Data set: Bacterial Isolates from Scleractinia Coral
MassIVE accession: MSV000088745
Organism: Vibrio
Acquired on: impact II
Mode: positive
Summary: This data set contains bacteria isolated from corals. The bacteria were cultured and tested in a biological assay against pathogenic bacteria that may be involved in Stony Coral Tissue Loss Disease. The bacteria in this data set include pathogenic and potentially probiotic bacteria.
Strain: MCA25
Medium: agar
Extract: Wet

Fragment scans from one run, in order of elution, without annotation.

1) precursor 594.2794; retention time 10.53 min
71.086 , 55
98.984 , 314
155.011 , 904
299.259 , 231
594.279 , 999

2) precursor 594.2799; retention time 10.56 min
81.070 , 44
95.085 , 90
98.984 , 351
155.010 , 999
173.021 , 197
299.258 , 199
422.266 , 122
594.278 , 641

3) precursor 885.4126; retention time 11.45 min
112.075 , 28
393.220 , 21
485.121 , 99
503.132 , 119
580.292 , 125
608.287 , 181
695.319 , 32
883.416 , 63
885.413 , 999

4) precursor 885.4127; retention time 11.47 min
112.077 , 27
183.022 , 15
393.222 , 19
485.122 , 113
503.132 , 110
580.292 , 119
608.286 , 176
883.418 , 69
885.412 , 999

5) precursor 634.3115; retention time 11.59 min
81.069 , 44
95.086 , 83
98.984 , 320
155.011 , 977
173.021 , 201
265.254 , 143
339.290 , 207
462.298 , 119
634.312 , 999

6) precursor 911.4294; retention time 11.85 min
419.235 , 21
440.276 , 18
485.120 , 112
503.131 , 113
606.307 , 109
634.301 , 174
693.340 , 42
721.334 , 41
909.428 , 89
911.427 , 999

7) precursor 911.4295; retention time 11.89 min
112.076 , 28
419.236 , 26
485.120 , 124
503.131 , 142
606.307 , 131
634.302 , 198
693.337 , 34
721.336 , 39
909.427 , 75
911.426 , 999

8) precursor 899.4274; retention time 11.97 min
112.076 , 19
311.259 , 29
371.078 , 19
485.120 , 103
503.132 , 119
594.307 , 102
622.301 , 181
709.334 , 49
897.431 , 67
899.427 , 999

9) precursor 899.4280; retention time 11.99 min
112.076 , 26
311.257 , 32
452.278 , 45
485.121 , 113
503.131 , 130
594.307 , 120
622.302 , 195
709.334 , 41
897.434 , 71
899.428 , 999

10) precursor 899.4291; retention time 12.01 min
112.076 , 20
407.236 , 25
452.277 , 21
485.121 , 115
503.130 , 133
594.308 , 120
622.302 , 193
709.333 , 48
897.431 , 65
899.427 , 999

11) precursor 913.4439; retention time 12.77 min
112.076 , 23
485.120 , 111
503.132 , 114
608.323 , 107
636.317 , 175
723.349 , 37
911.443 , 73
913.443 , 999

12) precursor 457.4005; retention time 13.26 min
70.065 , 175
88.076 , 45
112.076 , 64
116.071 , 500
457.399 , 999

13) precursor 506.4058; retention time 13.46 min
104.107 , 999
132.102 , 198
506.405 , 584

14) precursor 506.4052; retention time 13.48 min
104.107 , 999
132.102 , 188
506.405 , 426

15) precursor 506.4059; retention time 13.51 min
104.107 , 999
132.102 , 167
506.404 , 437

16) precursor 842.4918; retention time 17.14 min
155.011 , 208
237.223 , 86
311.258 , 999
434.268 , 54
683.466 , 51
842.493 , 535

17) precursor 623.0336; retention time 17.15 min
115.087 , 621
248.096 , 199
289.944 , 166
331.955 , 271
351.960 , 196
393.970 , 409
413.977 , 269
455.987 , 306
540.006 , 795
623.031 , 999

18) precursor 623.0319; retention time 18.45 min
115.087 , 999
289.943 , 65
393.971 , 149
415.972 , 93
540.007 , 272

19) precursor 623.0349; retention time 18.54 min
115.086 , 999
331.953 , 85
393.969 , 162
415.973 , 91
540.008 , 260

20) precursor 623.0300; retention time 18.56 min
115.086 , 999
331.955 , 89
351.961 , 81
393.972 , 107
540.007 , 297

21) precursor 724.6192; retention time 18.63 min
70.064 , 112
97.102 , 39
115.086 , 999
351.300 , 100
724.619 , 596

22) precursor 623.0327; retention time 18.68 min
115.086 , 999
331.953 , 74
393.971 , 134
455.987 , 114
540.006 , 167

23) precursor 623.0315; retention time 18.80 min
115.086 , 999
351.960 , 75
393.971 , 116
540.005 , 191

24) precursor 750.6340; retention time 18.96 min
70.065 , 125
115.086 , 999
141.066 , 51
750.634 , 557

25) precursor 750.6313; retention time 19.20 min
70.065 , 117
115.086 , 999
263.237 , 42
750.632 , 558

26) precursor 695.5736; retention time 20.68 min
70.065 , 109
115.086 , 999
223.206 , 35
337.286 , 54

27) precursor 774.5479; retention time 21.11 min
115.086 , 999
192.113 , 44
239.051 , 51
774.545 , 517

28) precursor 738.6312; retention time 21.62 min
70.065 , 136
115.086 , 999
141.066 , 55
736.613 , 149
738.632 , 394

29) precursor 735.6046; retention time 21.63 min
70.065 , 162
115.086 , 999
141.066 , 81
359.306 , 43

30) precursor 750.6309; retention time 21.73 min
70.065 , 112
115.086 , 999
141.066 , 41
748.617 , 213
750.632 , 377

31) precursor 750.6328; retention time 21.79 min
70.065 , 131
104.070 , 38
115.087 , 999
748.619 , 318
750.635 , 370

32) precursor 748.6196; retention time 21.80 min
70.065 , 100
115.086 , 999
141.068 , 45
201.123 , 37
748.618 , 459

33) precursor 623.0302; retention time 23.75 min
115.086 , 999
331.955 , 85
393.970 , 139
475.995 , 120
540.004 , 259

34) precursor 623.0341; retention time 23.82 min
115.087 , 999
331.953 , 122
393.971 , 244
455.987 , 153
540.006 , 391

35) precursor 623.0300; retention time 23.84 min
115.087 , 999
331.954 , 126
393.973 , 158
455.988 , 132
540.005 , 402

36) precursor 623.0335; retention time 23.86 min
115.086 , 999
393.971 , 179
455.988 , 171
540.005 , 403
